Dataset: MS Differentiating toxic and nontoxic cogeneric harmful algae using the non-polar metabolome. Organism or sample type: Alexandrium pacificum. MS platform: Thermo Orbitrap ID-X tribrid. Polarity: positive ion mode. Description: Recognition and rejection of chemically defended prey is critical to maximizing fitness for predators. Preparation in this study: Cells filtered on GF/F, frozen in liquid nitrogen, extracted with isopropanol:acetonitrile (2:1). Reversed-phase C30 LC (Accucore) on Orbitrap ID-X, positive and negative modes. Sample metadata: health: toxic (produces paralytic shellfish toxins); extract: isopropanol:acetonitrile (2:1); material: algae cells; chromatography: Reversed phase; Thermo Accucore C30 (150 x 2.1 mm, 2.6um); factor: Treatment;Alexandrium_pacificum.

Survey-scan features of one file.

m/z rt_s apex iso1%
886.838 578 1.3e6 72
1050.964 578 9.7e5 67
1102.995 579 8.9e5 -
1004.958 579 2.9e6 72
939.835 579 2.0e6 56
1018.974 579 2.0e6 73
913.820 580 6.2e5 64
978.942 580 1.1e6 77
992.958 580 7.7e5 70
994.916 580 7.4e5 71
1111.000 580 5.5e5 85
1241.021 581 1.5e6 101
1030.974 581 8.2e5 68
1403.328 583 2.5e6 105
996.932 583 2.7e6 70
1036.927 583 8.3e5 71
986.911 583 6.6e5 65
1360.286 584 5.9e5 94
1377.313 584 2.0e6 109
1088.958 584 1.4e6 85
279.159 584 1.3e6 -
458.420 584 9.5e5 -
1133.042 585 1.3e6 96
1351.297 585 1.3e6 108
920.901 585 5.8e5 71
866.854 585 1.8e6 61
1334.270 585 1.4e6 104
1105.010 586 1.4e6 74
1261.120 586 6.1e5 71
988.927 588 7.7e5 56
1032.989 588 2.8e6 76
967.866 588 2.1e6 60
1047.005 588 2.0e6 81
936.896 589 3.8e6 66
448.327 590 5.9e5 -
1119.020 595 2.1e6 89
990.942 597 5.4e5 66
964.927 597 5.7e5 66
922.916 605 6.0e5 59
1302.169 610 6.1e5 47
226.951 622 5.1e5 -
492.405 640 4.6e6 33
226.951 675 6.7e5 -
414.270 681 9.5e5 -
413.266 695 3.5e6 -
301.141 695 1.5e6 -
393.297 700 5.4e5 -
498.901 704 1.4e6 8
974.813 704 5.3e5 40
226.951 705 2.3e6 3
430.914 705 2.1e6 -
566.889 705 1.4e6 13
634.876 705 1.3e6 8
770.851 705 1.2e6 15
362.926 705 1.1e6 8
906.826 705 1.1e6 14
838.838 705 9.5e5 14
1110.788 705 8.1e5 7
1042.801 705 6.3e5 12
1178.775 705 6.0e5 17
868.739 705 3.7e6 57
894.755 705 3.7e6 59
923.790 705 3.5e6 22
968.770 705 3.4e6 71
822.755 705 3.4e6 59
848.771 705 2.9e6 60
876.802 705 2.9e6 62
896.770 705 2.8e6 70
918.755 705 2.7e6 67
658.541 705 1.7e6 38
846.755 705 1.6e6 65
851.790 705 1.5e6 -
794.724 705 1.5e6 47
872.771 705 1.5e6 63
940.739 705 1.4e6 69
890.724 705 1.4e6 63
772.573 705 1.3e6 46
700.628 705 1.3e6 44
818.724 705 1.3e6 53
886.692 705 1.3e6 72
786.588 705 1.2e6 51
926.745 705 1.2e6 51
840.708 705 1.2e6 76
844.739 705 1.2e6 53
942.755 705 1.2e6 70
730.541 705 1.2e6 -
912.729 705 1.2e6 68
916.739 705 1.1e6 74
888.708 705 1.1e6 58
886.620 705 1.1e6 53
948.802 705 1.0e6 54
932.677 705 1.0e6 78
874.786 705 9.7e5 51
750.559 705 9.1e5 48
630.509 705 8.6e5 34
872.604 705 8.0e5 62
994.786 705 8.0e5 75
860.677 705 7.7e5 66
764.575 705 7.5e5 57
684.556 705 7.2e5 -
922.714 705 7.0e5 48
921.774 705 6.4e5 43
866.724 705 6.3e5 -
680.525 705 5.3e5 -
436.342 705 5.2e5 19
678.509 705 5.1e5 -
702.864 706 1.1e6 14
158.964 706 5.6e5 -
